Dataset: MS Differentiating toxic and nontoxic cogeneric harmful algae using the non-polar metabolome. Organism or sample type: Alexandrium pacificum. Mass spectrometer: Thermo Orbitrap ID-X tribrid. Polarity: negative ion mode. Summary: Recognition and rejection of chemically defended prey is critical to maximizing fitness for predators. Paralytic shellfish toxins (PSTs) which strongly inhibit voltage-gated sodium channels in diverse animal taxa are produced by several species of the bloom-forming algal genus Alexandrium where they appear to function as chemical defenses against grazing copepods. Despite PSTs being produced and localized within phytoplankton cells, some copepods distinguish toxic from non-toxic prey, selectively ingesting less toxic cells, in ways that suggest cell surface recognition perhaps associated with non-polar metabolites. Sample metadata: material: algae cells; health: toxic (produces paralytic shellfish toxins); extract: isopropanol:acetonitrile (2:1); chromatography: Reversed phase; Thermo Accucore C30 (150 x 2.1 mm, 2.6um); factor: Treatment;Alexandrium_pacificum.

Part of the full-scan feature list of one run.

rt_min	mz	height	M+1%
5.68	735.687	1.6e5	67
5.68	987.490	1.5e5	70
5.68	1353.831	1.5e5	73
5.68	565.520	1.3e5	-
5.69	745.578	3.4e5	39
5.69	721.671	2.4e5	39
5.69	759.626	1.8e5	59
5.69	691.552	1.6e5	58
5.69	750.550	1.3e5	-
5.70	691.599	4.3e5	57
5.70	705.677	2.2e5	56
5.70	747.687	1.9e5	54
5.70	1088.664	1.8e5	-
5.70	528.511	1.3e5	-
5.70	833.724	1.2e5	-
5.71	595.542	4.4e5	39
5.71	593.487	4.3e5	30
5.71	703.661	3.1e5	45
5.71	1032.018	3.1e5	63
5.71	708.578	2.6e5	43
5.71	807.578	2.4e5	65
5.71	1247.310	2.4e5	95
5.71	751.584	2.1e5	-
5.71	547.399	1.7e5	-
5.71	727.507	1.6e5	-
5.71	1219.042	1.3e5	-
5.72	515.472	8.8e5	32
5.72	639.477	5.1e5	33
5.72	565.405	2.7e5	40
5.72	781.543	2.2e5	47
5.72	542.492	2.0e5	33
5.72	564.408	1.7e5	-
5.73	893.508	8.9e5	69
5.73	777.600	8.7e5	50
5.73	731.528	6.0e5	46
5.73	717.615	2.8e5	46
5.73	705.512	2.2e5	51
5.73	1490.058	2.2e5	129
5.73	591.404	1.9e5	-
5.73	730.531	1.4e5	-
5.73	767.571	1.9e5	53
5.73	845.588	1.8e5	-
5.74	723.484	2.0e5	53
5.74	891.578	1.6e5	56
5.74	1672.914	1.6e5	100
5.75	634.622	3.6e5	24
5.76	973.512	6.6e5	73
5.76	799.515	1.7e5	62
5.76	1000.529	1.7e5	93
5.76	1573.165	1.3e5	-
5.77	848.348	4.9e5	60
5.77	691.501	1.6e5	46
5.77	1896.081	1.4e5	90
5.77	1080.557	1.4e5	-
5.79	705.579	7.1e5	51
5.80	1119.515	2.7e5	62
5.80	778.561	1.8e5	42
5.82	724.519	4.9e5	40
5.83	678.529	3.2e5	46
5.83	988.710	2.6e5	66
5.83	799.582	2.3e5	53
5.83	600.512	2.2e5	42
5.83	1670.137	1.5e5	95
5.83	1549.084	1.4e5	117
5.84	749.605	4.0e5	54
5.84	715.533	1.7e5	74
5.84	804.576	7.4e5	50
5.84	749.499	5.3e5	44
5.85	653.584	4.1e5	39
5.85	796.540	1.9e5	52
5.85	750.550	1.5e5	63
5.85	1016.569	1.3e5	55
5.86	1258.005	4.4e5	75
5.86	775.621	4.2e5	39
5.86	1576.047	2.0e5	104
5.86	789.565	1.9e5	-
5.86	825.604	1.5e5	56
5.86	967.508	1.4e5	75
5.86	212.911	1.4e5	-
5.87	680.515	6.3e5	-
5.87	551.517	4.0e5	53
5.88	1662.872	2.6e5	106
5.88	637.505	2.0e5	41
5.88	1053.533	1.4e5	-
5.88	627.476	1.3e5	-
5.89	156.981	1.6e5	-
5.89	1011.571	1.5e5	-
5.89	1013.550	1.5e5	66
5.90	159.975	4.0e5	-
5.90	672.534	2.5e5	36
5.90	397.889	1.3e5	-
5.91	777.600	1.8e5	48
5.92	907.667	1.6e5	53
5.92	699.568	1.4e5	63
5.93	707.527	3.4e5	39
5.93	591.535	1.9e5	39
5.93	708.578	1.7e5	-
5.94	1346.750	1.8e5	73
5.94	1404.732	1.5e5	51
5.95	1382.750	2.4e5	79
